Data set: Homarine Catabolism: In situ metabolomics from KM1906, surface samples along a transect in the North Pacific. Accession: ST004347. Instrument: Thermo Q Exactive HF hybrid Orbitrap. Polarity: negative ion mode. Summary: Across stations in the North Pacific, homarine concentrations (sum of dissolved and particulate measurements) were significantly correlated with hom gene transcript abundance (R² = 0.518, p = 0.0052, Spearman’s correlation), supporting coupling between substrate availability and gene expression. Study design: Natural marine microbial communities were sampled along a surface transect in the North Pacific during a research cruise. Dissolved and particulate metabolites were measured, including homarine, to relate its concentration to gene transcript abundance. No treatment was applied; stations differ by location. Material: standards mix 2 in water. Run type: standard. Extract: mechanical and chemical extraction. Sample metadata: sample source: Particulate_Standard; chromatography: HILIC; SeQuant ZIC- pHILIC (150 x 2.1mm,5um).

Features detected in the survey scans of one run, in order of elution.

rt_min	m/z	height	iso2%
11.47	81.045	1.5e5	-
11.47	286.912	8.7e4	-
11.47	74.024	7.7e4	-
11.47	78.918	7.7e4	-
11.47	137.035	5.3e4	-
11.47	72.992	5.3e4	-
11.48	273.883	7.7e4	-
11.50	196.013	8.5e4	-
11.50	141.965	4.8e4	-
11.51	65.013	2.6e5	-
11.51	92.024	2.5e5	-
11.51	134.035	1.8e5	-
11.51	163.062	1.8e5	-
11.51	122.035	1.7e5	-
11.51	107.024	1.5e5	-
11.51	159.067	1.5e5	-
11.51	95.024	1.2e5	-
11.51	93.008	1.1e5	-
11.51	151.039	5.8e4	-
11.53	147.525	1.1e5	-
11.53	61.027	6.1e4	-
11.54	113.060	4.6e4	-
11.57	272.925	5.8e4	-
11.57	123.878	4.3e4	-
11.59	95.975	2.0e5	-
11.59	94.963	8.5e4	-
11.59	235.121	7.8e4	-
11.59	207.953	4.7e4	-
11.61	137.940	7.5e4	-
11.61	137.986	6.0e4	-
11.61	61.036	4.1e4	-
11.62	145.051	2.4e5	-
11.62	65.013	2.0e5	-
11.62	118.040	1.8e5	-
11.62	171.067	1.8e5	-
11.62	105.045	1.6e5	-
11.62	157.051	1.5e5	-
11.62	150.066	1.3e5	-
11.62	175.061	1.2e5	-
11.62	114.933	7.1e4	-
